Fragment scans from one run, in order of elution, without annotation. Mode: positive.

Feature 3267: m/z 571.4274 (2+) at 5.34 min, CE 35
peaks = {131.070: 20, 133.085: 100, 173.456: 41, 173.465: 51, 177.111: 49, 221.138: 26, 803.113: 19, 905.694: 24, 928.445: 20, 1128.897: 19}

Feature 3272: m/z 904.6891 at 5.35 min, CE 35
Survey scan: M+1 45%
peaks = {133.085: 100, 138.090: 39, 156.159: 43, 171.217: 41, 179.212: 45, 183.011: 41, 378.856: 48, 384.910: 48, 411.343: 48, 415.444: 49}

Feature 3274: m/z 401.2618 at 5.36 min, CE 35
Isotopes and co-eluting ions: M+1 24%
peaks = {89.059: 68, 124.987: 34, 133.085: 83, 177.112: 41, 256.129: 100, 265.951: 41}

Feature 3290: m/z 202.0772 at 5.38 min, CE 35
peaks = {87.063: 4, 99.050: 3, 202.077: 100}

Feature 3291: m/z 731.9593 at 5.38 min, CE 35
peaks = {87.044: 24, 89.060: 100, 133.086: 70, 177.112: 17, 239.086: 11, 267.318: 12, 286.759: 12, 335.998: 12, 338.003: 12, 483.662: 12}

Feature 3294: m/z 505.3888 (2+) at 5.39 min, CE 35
peaks = {133.085: 100, 146.093: 22, 173.457: 81, 173.466: 73, 177.111: 37, 199.125: 24, 221.137: 24, 362.222: 42, 362.722: 32, 547.330: 29}

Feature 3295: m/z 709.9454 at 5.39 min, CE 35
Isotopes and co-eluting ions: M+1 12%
peaks = {87.044: 29, 89.060: 100, 110.878: 13, 133.086: 72, 155.970: 11, 177.112: 35, 428.957: 12, 664.462: 22}

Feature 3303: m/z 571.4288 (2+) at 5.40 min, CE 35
peaks = {133.085: 100, 147.338: 22, 147.357: 35, 147.367: 28, 173.459: 45, 177.112: 48, 221.138: 40, 373.123: 20, 810.111: 21, 827.754: 24}

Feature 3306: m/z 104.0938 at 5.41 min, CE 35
peaks = {58.065: 25, 59.073: 5, 60.080: 100}

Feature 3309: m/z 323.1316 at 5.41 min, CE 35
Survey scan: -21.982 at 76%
peaks = {102.999: 18, 104.134: 20, 114.076: 18, 175.194: 18, 316.746: 21, 323.132: 100}

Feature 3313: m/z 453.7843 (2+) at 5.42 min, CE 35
peaks = {173.460: 100, 313.272: 14, 318.790: 12, 345.072: 9, 363.788: 10, 375.027: 10, 426.796: 9, 442.385: 9, 551.020: 9, 639.539: 9}

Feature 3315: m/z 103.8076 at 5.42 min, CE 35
peaks = {58.065: 27, 59.073: 7, 60.080: 100}

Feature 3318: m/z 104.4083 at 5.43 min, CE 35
peaks = {58.065: 28, 59.073: 6, 60.080: 100}

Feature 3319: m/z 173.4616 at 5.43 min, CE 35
peaks = {52.481: 15, 53.231: 14, 55.816: 16, 64.440: 15, 75.131: 17, 78.634: 14, 79.684: 14, 147.634: 15, 173.461: 100}

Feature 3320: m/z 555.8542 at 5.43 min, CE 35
peaks = {86.963: 26, 89.059: 90, 120.030: 28, 133.085: 100, 177.112: 43, 378.780: 29, 408.107: 33, 448.965: 28, 457.862: 31, 548.487: 26}

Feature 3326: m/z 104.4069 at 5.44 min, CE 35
peaks = {58.065: 25, 59.073: 7, 60.080: 100}

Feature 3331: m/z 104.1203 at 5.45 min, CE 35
peaks = {58.065: 24, 59.073: 6, 60.080: 100}

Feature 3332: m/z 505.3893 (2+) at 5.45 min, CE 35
peaks = {133.085: 100, 173.463: 68, 177.111: 34, 199.124: 24, 227.407: 23, 362.222: 55, 362.722: 26, 631.927: 22, 814.817: 26, 870.901: 23}

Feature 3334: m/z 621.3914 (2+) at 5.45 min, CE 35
peaks = {133.085: 100, 147.344: 28, 147.354: 35, 147.364: 29, 173.460: 54, 177.111: 62, 221.137: 50, 504.643: 26, 833.549: 28, 834.410: 27}

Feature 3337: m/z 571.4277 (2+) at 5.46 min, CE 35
peaks = {133.085: 57, 173.458: 100, 173.467: 45, 177.112: 16, 221.138: 13, 252.130: 12, 285.593: 13, 307.475: 13, 563.419: 17, 785.491: 16}

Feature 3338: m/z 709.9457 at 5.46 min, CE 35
peaks = {82.102: 15, 87.044: 23, 89.060: 100, 133.086: 65, 177.113: 41, 390.659: 15, 404.352: 15, 437.731: 16, 503.776: 15, 568.163: 18}

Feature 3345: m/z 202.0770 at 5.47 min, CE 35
peaks = {97.115: 4, 141.833: 3, 189.859: 4, 202.077: 100}

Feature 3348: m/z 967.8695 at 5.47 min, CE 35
peaks = {149.118: 70, 161.807: 67, 166.091: 86, 296.239: 84, 328.035: 75, 431.884: 100}

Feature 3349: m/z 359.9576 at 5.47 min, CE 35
peaks = {65.061: 90, 65.934: 89, 79.076: 91, 215.907: 100}

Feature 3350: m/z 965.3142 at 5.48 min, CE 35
peaks = {133.085: 87, 229.114: 79, 375.186: 94, 510.097: 91, 522.667: 78, 527.576: 80, 643.044: 97, 680.467: 100, 794.379: 91, 845.693: 87}

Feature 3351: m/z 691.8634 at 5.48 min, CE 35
peaks = {89.059: 100, 107.893: 78, 152.866: 82, 271.091: 79}

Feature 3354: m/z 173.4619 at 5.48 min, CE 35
peaks = {51.059: 97, 54.057: 100, 54.060: 100, 130.143: 94, 131.058: 95, 154.920: 94}

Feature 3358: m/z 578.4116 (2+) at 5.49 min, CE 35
peaks = {133.085: 100, 147.348: 32, 147.358: 44, 147.368: 36, 147.378: 29, 173.458: 53, 177.112: 65, 425.005: 29, 511.208: 31, 524.328: 31}

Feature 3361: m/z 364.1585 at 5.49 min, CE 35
peaks = {105.069: 5, 117.959: 4, 123.113: 4, 129.072: 5, 131.125: 5, 181.058: 5, 208.105: 6, 211.846: 5, 346.146: 6, 364.159: 100}

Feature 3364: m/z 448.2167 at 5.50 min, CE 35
peaks = {147.340: 8, 147.350: 9, 147.360: 12, 147.372: 11, 147.380: 7, 173.462: 16, 448.216: 100}

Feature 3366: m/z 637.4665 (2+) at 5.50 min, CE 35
peaks = {117.090: 15, 133.085: 83, 173.462: 100, 177.111: 39, 199.125: 14, 221.137: 21, 629.453: 10, 679.409: 10, 723.432: 9, 829.518: 10}

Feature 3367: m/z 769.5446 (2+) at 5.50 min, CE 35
peaks = {133.085: 100, 173.456: 69, 173.466: 68, 177.112: 47, 221.138: 21, 761.534: 16, 769.543: 22, 1196.015: 13, 1213.871: 20, 1307.771: 11}

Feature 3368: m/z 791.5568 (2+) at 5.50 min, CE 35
peaks = {133.085: 77, 173.455: 19, 173.464: 100, 177.112: 43, 221.138: 25, 355.791: 15, 385.365: 13, 791.557: 25, 1134.245: 13, 1345.944: 15}

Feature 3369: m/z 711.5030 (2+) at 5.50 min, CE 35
peaks = {133.085: 75, 173.457: 100, 173.467: 50, 177.111: 37, 221.137: 16, 777.527: 12, 820.070: 12, 848.601: 12, 956.756: 12, 960.593: 13}

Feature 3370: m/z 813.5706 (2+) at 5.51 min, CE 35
peaks = {147.348: 53, 147.357: 53, 147.367: 42, 173.460: 64, 177.111: 100, 221.137: 70, 353.215: 45, 603.820: 41, 805.054: 44, 1477.573: 49}

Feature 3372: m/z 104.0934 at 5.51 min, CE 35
peaks = {58.065: 28, 59.073: 5, 60.080: 100}

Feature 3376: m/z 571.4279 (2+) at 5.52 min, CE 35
peaks = {133.085: 100, 147.340: 22, 147.360: 30, 147.380: 22, 173.462: 53, 177.111: 60, 308.398: 20, 375.084: 20, 388.383: 20, 949.719: 22}

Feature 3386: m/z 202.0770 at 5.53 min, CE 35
peaks = {55.485: 4, 56.984: 4, 90.557: 3, 96.276: 3, 134.321: 4, 173.458: 7, 173.466: 4, 185.369: 3, 198.249: 4, 202.077: 100}

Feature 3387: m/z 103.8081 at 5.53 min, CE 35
peaks = {58.065: 23, 59.073: 5, 60.080: 100}

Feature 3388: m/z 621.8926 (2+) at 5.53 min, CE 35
peaks = {133.085: 100, 147.353: 29, 147.362: 33, 173.463: 28, 177.111: 40, 221.138: 24, 323.064: 19, 354.224: 19, 413.420: 19, 540.596: 18}

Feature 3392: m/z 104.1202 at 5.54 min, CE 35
peaks = {58.065: 24, 59.073: 6, 60.080: 100}

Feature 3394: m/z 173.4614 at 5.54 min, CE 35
peaks = {85.038: 42, 97.608: 47, 105.443: 61, 112.795: 46, 142.672: 43, 147.345: 75, 147.356: 70, 147.365: 88, 147.376: 67, 173.463: 100}

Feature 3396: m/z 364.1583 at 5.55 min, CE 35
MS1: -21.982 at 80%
peaks = {96.129: 4, 104.956: 4, 162.168: 4, 198.151: 5, 219.131: 4, 229.734: 6, 246.718: 5, 364.159: 100}

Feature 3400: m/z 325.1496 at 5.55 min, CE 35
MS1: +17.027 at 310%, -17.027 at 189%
peaks = {70.065: 100, 87.003: 35, 142.042: 41, 163.077: 37, 209.105: 39, 255.253: 38, 292.947: 38}

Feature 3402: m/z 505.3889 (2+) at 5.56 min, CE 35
peaks = {133.085: 64, 173.459: 100, 177.111: 27, 199.125: 16, 221.137: 15, 309.190: 13, 489.367: 15, 547.329: 13, 635.382: 17, 676.039: 13}

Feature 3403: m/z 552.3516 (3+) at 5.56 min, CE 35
peaks = {173.455: 31, 173.464: 100, 177.111: 31, 179.969: 12, 221.137: 26, 283.175: 20, 311.768: 13, 532.773: 13, 535.455: 42, 542.230: 14}

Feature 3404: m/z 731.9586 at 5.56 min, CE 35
peaks = {87.044: 26, 89.060: 100, 104.132: 12, 133.086: 57, 177.113: 33, 294.815: 12, 406.865: 12, 409.772: 13, 448.154: 12, 543.318: 14}

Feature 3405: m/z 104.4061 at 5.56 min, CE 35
peaks = {58.065: 28, 59.073: 7, 60.080: 100}

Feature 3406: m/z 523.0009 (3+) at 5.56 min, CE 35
peaks = {133.085: 100, 147.361: 34, 147.370: 37, 173.462: 56, 177.112: 59, 221.138: 47, 243.151: 33, 311.896: 34, 434.092: 33, 631.994: 32}

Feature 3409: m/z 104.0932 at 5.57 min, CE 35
peaks = {58.065: 26, 59.073: 6, 60.080: 100}

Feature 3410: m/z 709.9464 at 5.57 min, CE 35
peaks = {87.044: 30, 89.060: 100, 133.086: 53, 177.113: 26, 190.218: 11, 263.162: 10, 463.036: 10, 496.270: 12, 664.461: 15, 676.058: 9}

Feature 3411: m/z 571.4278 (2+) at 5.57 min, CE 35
peaks = {133.085: 100, 173.458: 33, 173.466: 19, 177.111: 69, 221.137: 24, 408.718: 18, 408.747: 24, 611.802: 21, 767.278: 19, 1128.774: 18}

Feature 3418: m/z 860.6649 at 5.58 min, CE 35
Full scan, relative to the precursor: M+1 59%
peaks = {126.934: 62, 133.085: 82, 150.118: 67, 200.091: 72, 240.836: 84, 246.799: 82, 295.986: 94, 375.913: 100, 444.084: 91}

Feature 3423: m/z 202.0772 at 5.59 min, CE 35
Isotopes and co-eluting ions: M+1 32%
peaks = {62.011: 4, 146.816: 3, 202.077: 100}

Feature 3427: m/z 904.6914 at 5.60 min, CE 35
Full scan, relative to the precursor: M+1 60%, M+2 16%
peaks = {97.131: 50, 102.010: 58, 124.016: 69, 129.992: 75, 133.085: 100, 215.958: 67, 233.082: 71, 315.674: 72, 575.809: 98, 652.644: 88}

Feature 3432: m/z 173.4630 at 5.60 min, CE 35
peaks = {66.001: 75, 70.065: 93, 91.042: 94, 113.059: 100, 130.075: 84}

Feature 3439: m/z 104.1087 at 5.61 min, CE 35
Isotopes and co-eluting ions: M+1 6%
peaks = {58.065: 31, 59.073: 6, 60.080: 71, 104.106: 100}

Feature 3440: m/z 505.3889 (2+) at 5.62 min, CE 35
peaks = {133.085: 65, 173.463: 100, 177.111: 38, 199.125: 16, 221.138: 24, 243.151: 14, 310.470: 13, 341.341: 16, 362.221: 30, 424.924: 14}

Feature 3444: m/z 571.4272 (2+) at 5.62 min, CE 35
peaks = {133.085: 100, 173.455: 45, 173.465: 96, 177.104: 17, 177.112: 57, 221.137: 32, 563.417: 23, 563.917: 17, 905.680: 18, 959.903: 16}

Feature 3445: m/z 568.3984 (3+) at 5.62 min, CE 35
peaks = {173.456: 87, 173.466: 100, 177.111: 25, 221.137: 30, 264.950: 21, 551.451: 50, 596.685: 22, 999.327: 22, 1412.983: 26, 1685.530: 23}

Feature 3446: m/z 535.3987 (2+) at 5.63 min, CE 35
peaks = {133.085: 41, 173.455: 55, 173.465: 100, 177.111: 26, 184.073: 34, 318.791: 19, 470.055: 17, 471.795: 23, 489.807: 23, 491.429: 17}

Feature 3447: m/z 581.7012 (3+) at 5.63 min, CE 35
peaks = {173.461: 100, 177.111: 19, 282.279: 12, 389.099: 12, 489.045: 13, 537.534: 32, 538.531: 12, 971.000: 12, 1574.063: 13, 1708.145: 12}

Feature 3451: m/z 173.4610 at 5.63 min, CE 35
peaks = {53.542: 32, 55.614: 28, 56.745: 26, 60.343: 29, 65.282: 30, 69.066: 26, 132.811: 35, 173.462: 100}

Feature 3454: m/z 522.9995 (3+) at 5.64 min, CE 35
peaks = {133.085: 100, 147.351: 32, 147.361: 45, 147.370: 37, 173.461: 47, 177.111: 62, 199.124: 29, 538.723: 23, 585.424: 28, 1099.465: 26}

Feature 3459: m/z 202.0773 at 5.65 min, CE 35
peaks = {52.926: 3, 61.896: 3, 82.984: 3, 147.122: 3, 202.077: 100}

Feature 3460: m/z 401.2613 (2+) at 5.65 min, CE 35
peaks = {89.059: 51, 133.085: 67, 147.359: 75, 147.369: 70, 147.388: 48, 173.462: 100, 278.306: 43, 438.385: 44, 454.039: 47, 640.474: 54}

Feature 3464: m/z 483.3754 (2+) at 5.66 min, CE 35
peaks = {133.085: 41, 158.090: 11, 165.123: 11, 173.458: 100, 173.467: 25, 283.173: 18, 339.702: 11, 340.208: 17, 363.096: 12, 371.277: 12}

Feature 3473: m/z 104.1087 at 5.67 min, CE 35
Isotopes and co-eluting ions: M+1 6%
peaks = {58.065: 17, 59.073: 3, 60.080: 56, 104.106: 100}

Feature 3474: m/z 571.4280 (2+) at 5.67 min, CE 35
peaks = {133.085: 93, 173.456: 72, 173.465: 100, 177.111: 40, 221.138: 18, 389.997: 17, 428.764: 16, 563.416: 27, 748.927: 17, 962.669: 17}

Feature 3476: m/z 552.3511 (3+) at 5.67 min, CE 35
peaks = {173.460: 100, 177.111: 19, 212.807: 7, 445.247: 7, 535.455: 29, 554.742: 7, 735.293: 8, 815.571: 7, 826.955: 7, 983.929: 7}

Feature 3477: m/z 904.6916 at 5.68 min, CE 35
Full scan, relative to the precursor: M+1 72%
peaks = {133.085: 100, 177.112: 81, 186.804: 70, 319.730: 69, 366.895: 71, 491.300: 79, 491.534: 80, 553.950: 82, 588.691: 74, 821.304: 80}

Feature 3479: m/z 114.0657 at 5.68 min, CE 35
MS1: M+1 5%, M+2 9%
peaks = {78.908: 6, 114.066: 100}

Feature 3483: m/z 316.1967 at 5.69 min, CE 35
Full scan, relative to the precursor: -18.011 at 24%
peaks = {70.065: 37, 72.080: 40, 100.075: 32, 112.050: 28, 112.087: 22, 130.086: 20, 172.107: 41, 196.879: 17, 232.919: 15, 316.197: 100}

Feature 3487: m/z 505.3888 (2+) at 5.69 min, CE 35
peaks = {133.085: 100, 173.459: 63, 177.112: 32, 221.137: 18, 362.222: 28, 416.894: 15, 457.359: 13, 488.359: 13, 829.235: 13, 942.565: 13}

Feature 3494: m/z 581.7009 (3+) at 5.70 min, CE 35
peaks = {173.460: 100, 177.112: 20, 190.945: 9, 210.275: 9, 221.137: 16, 261.974: 10, 537.533: 21, 545.709: 12, 705.514: 10, 986.518: 10}

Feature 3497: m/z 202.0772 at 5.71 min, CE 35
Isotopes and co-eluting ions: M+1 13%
peaks = {111.868: 3, 202.077: 100}

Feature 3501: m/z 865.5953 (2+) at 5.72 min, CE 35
peaks = {147.342: 69, 147.351: 90, 147.360: 96, 147.368: 74, 147.376: 75, 173.458: 100, 218.566: 59, 383.198: 63, 1336.752: 59, 1344.101: 58}

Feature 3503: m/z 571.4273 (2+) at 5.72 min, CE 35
peaks = {133.085: 78, 173.462: 100, 177.112: 42, 221.137: 15, 317.419: 11, 404.073: 11, 487.075: 11, 503.836: 12, 563.414: 12, 905.700: 11}

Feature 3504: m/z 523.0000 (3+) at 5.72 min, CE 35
peaks = {133.085: 45, 173.462: 100, 177.111: 25, 199.125: 14, 221.137: 17, 302.548: 15, 378.801: 13, 572.590: 16, 761.391: 13, 861.368: 13}

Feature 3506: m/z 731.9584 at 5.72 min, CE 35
peaks = {85.888: 10, 87.044: 25, 89.060: 100, 109.129: 10, 133.086: 55, 139.099: 10, 177.113: 31, 451.370: 10, 545.519: 11, 572.244: 10}

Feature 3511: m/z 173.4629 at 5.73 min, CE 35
peaks = {67.986: 79, 72.957: 93, 153.000: 100}

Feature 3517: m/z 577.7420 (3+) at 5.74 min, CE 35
peaks = {148.417: 26, 161.423: 24, 168.465: 28, 173.464: 100, 177.112: 88, 191.378: 26, 277.003: 33, 686.080: 32}

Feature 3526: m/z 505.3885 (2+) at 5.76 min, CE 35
peaks = {133.085: 100, 173.462: 25, 177.111: 47, 221.138: 22, 362.220: 36, 503.306: 15, 585.553: 17, 591.357: 26, 792.263: 14, 816.634: 17}

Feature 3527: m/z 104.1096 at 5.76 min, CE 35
peaks = {58.065: 17, 59.073: 3, 60.080: 52, 104.106: 100}

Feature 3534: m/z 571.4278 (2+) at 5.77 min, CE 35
peaks = {133.085: 93, 173.458: 100, 173.467: 17, 177.111: 38, 221.137: 26, 405.120: 14, 428.761: 23, 563.418: 13, 724.440: 16, 845.748: 14}

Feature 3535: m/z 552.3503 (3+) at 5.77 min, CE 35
peaks = {173.461: 100, 177.111: 21, 221.138: 13, 283.174: 12, 535.455: 41, 734.114: 10, 923.531: 9, 1237.885: 11, 1524.005: 10, 1531.597: 9}

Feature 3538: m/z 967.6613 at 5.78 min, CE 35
peaks = {140.046: 81, 166.022: 86, 213.995: 84, 230.184: 89, 233.277: 96, 271.042: 94, 328.025: 98, 364.003: 82, 435.894: 96, 436.177: 100}

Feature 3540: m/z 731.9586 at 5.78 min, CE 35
peaks = {87.044: 24, 89.060: 100, 133.086: 60, 177.113: 28, 193.856: 14, 264.022: 11, 538.800: 11, 642.216: 11, 699.251: 12, 730.411: 12}

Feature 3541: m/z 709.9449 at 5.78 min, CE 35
peaks = {87.044: 33, 89.060: 100, 133.086: 76, 177.113: 29, 370.259: 13, 496.271: 19, 552.335: 14, 608.397: 16, 620.114: 12, 664.459: 40}

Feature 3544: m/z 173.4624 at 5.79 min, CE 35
peaks = {60.853: 35, 74.029: 33, 82.381: 32, 90.416: 35, 109.403: 33, 111.602: 33, 117.460: 31, 120.415: 32, 141.960: 34, 173.459: 100}

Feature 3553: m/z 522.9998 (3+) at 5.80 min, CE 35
peaks = {133.085: 100, 173.463: 55, 177.111: 95, 221.137: 31, 382.177: 32, 442.228: 28, 641.700: 29, 761.248: 29, 820.925: 28, 1560.115: 29}

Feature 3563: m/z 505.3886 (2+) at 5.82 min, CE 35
peaks = {133.085: 100, 173.456: 67, 173.466: 71, 177.111: 61, 206.187: 17, 283.175: 17, 362.221: 29, 635.390: 20, 723.278: 19, 796.960: 20}

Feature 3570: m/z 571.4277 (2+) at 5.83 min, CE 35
peaks = {133.085: 76, 173.462: 100, 177.111: 45, 202.086: 9, 221.138: 14, 505.080: 10, 569.529: 12, 577.376: 10, 623.777: 10, 738.107: 10}

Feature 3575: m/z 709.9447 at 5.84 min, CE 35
peaks = {87.044: 32, 89.060: 100, 133.086: 89, 177.112: 29, 221.139: 18, 439.204: 15, 440.207: 17, 496.270: 24, 608.397: 18, 664.460: 24}

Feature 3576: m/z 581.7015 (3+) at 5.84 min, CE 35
peaks = {173.460: 100, 177.111: 17, 221.138: 14, 229.650: 8, 242.150: 7, 243.151: 7, 282.278: 11, 285.242: 7, 537.533: 13, 657.079: 7}

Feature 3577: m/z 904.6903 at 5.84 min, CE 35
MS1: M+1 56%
peaks = {107.085: 41, 133.085: 100, 189.892: 50, 208.163: 61, 327.177: 59, 423.801: 59, 433.349: 48, 478.917: 54, 529.522: 59, 565.268: 53}

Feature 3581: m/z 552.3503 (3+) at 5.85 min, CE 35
peaks = {162.812: 10, 173.463: 100, 177.111: 31, 216.725: 10, 221.138: 20, 533.052: 11, 535.455: 51, 561.249: 10, 707.318: 11, 1171.690: 11}

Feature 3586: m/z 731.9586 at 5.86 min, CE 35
peaks = {87.044: 28, 89.060: 100, 133.086: 86, 158.905: 14, 177.113: 25, 288.833: 15, 326.970: 15, 401.294: 14, 401.787: 14, 427.727: 15}

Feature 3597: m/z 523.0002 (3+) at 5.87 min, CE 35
peaks = {133.085: 93, 173.455: 35, 173.464: 100, 177.112: 40, 199.125: 27, 221.138: 30, 660.849: 19, 948.348: 19, 1004.595: 17, 1145.650: 18}

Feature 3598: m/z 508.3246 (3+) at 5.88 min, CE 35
peaks = {133.085: 52, 173.461: 100, 177.112: 26, 221.138: 19, 491.430: 44, 581.672: 14, 728.782: 14, 729.404: 16, 941.918: 15, 1226.765: 14}

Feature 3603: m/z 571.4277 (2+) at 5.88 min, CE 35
peaks = {133.085: 100, 173.462: 32, 177.112: 32, 221.138: 31, 385.176: 15, 394.303: 16, 407.335: 17, 535.290: 16, 550.315: 17, 750.148: 16}

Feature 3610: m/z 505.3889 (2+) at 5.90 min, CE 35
peaks = {133.085: 100, 173.458: 98, 173.467: 26, 177.111: 56, 199.124: 22, 221.138: 39, 362.221: 39, 503.305: 26, 628.261: 19, 848.867: 18}

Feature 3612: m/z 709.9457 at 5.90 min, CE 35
peaks = {87.044: 29, 89.060: 100, 133.086: 68, 177.113: 29, 221.138: 13, 222.083: 10, 405.137: 11, 495.265: 16, 496.270: 22, 664.458: 19}

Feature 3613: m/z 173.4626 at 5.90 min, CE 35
peaks = {53.018: 66, 70.065: 100, 92.921: 86, 125.092: 79}

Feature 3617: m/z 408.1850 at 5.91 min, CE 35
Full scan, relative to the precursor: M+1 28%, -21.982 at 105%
peaks = {89.059: 11, 133.085: 5, 142.038: 5, 142.835: 5, 155.923: 6, 195.122: 14, 264.095: 12, 338.092: 5, 390.176: 5, 408.185: 100}

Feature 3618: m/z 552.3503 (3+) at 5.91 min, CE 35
peaks = {173.461: 100, 177.111: 57, 199.124: 32, 221.137: 32, 259.917: 15, 288.000: 16, 535.456: 81, 1334.929: 20, 1359.317: 19, 1615.917: 18}

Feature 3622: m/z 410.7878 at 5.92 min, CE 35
peaks = {93.982: 97, 102.055: 84, 111.032: 75, 143.857: 94, 147.004: 94, 223.096: 100, 252.714: 91}

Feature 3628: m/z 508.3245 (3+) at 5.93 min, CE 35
peaks = {133.085: 76, 173.463: 100, 177.111: 21, 197.059: 10, 221.137: 13, 310.189: 13, 382.700: 12, 491.430: 70, 866.627: 12, 1187.434: 14}

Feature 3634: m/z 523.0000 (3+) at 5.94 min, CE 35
peaks = {133.085: 96, 173.457: 100, 173.466: 69, 177.111: 53, 221.137: 19, 401.008: 17, 404.546: 18, 452.954: 17, 1411.516: 22, 1478.314: 23}

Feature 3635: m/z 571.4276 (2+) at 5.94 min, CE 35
peaks = {133.085: 94, 173.456: 89, 173.465: 100, 177.111: 37, 221.138: 25, 319.102: 16, 547.336: 18, 599.735: 19, 680.718: 18, 1015.934: 20}

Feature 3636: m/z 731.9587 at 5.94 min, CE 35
peaks = {87.044: 21, 89.060: 100, 133.086: 69, 177.113: 27, 221.138: 12, 418.019: 10, 422.433: 10, 499.554: 10, 524.894: 10, 624.030: 12}

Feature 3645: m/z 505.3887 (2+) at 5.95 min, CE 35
peaks = {133.085: 50, 173.460: 100, 177.111: 32, 221.137: 15, 362.221: 28, 547.333: 11, 591.357: 11, 598.576: 9, 660.800: 10, 929.789: 11}

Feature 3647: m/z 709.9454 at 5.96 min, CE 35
peaks = {87.044: 31, 89.060: 100, 131.071: 9, 133.086: 58, 177.112: 14, 221.139: 12, 258.233: 9, 440.208: 11, 496.272: 23, 664.459: 22}

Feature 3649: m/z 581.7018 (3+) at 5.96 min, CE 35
peaks = {147.351: 58, 147.360: 76, 147.369: 54, 147.377: 48, 173.460: 79, 177.111: 56, 282.279: 100, 296.157: 44, 537.533: 97, 1134.050: 42}

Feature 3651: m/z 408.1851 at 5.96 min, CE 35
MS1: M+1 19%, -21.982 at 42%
peaks = {89.059: 3, 133.085: 4, 193.058: 2, 195.122: 4, 209.156: 2, 264.094: 6, 321.294: 2, 363.163: 3, 390.174: 4, 408.184: 100}

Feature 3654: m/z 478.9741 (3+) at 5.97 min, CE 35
peaks = {133.085: 47, 173.456: 100, 173.466: 94, 177.112: 29, 221.138: 28, 280.524: 20, 458.404: 17, 533.545: 18, 590.509: 18, 710.458: 17}

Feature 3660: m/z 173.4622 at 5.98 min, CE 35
peaks = {52.309: 27, 59.421: 29, 71.714: 34, 74.581: 39, 92.331: 33, 107.507: 28, 128.071: 27, 157.608: 27, 168.541: 29, 173.462: 100}

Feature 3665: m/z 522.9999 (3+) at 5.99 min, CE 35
peaks = {133.085: 100, 155.217: 15, 173.462: 68, 177.111: 41, 221.137: 24, 263.235: 15, 273.133: 18, 424.289: 18, 590.329: 17, 1251.783: 18}

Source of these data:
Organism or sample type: Homo sapiens
MS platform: Obitrap ID-X Tribrid
Material: tibial bone
Clinical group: deceased body donor
Decomposition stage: Fresh
Time: 2-10 days (fresh, pre-placement)
Method: HILIC, positive ESI, metabolomics
Dataset: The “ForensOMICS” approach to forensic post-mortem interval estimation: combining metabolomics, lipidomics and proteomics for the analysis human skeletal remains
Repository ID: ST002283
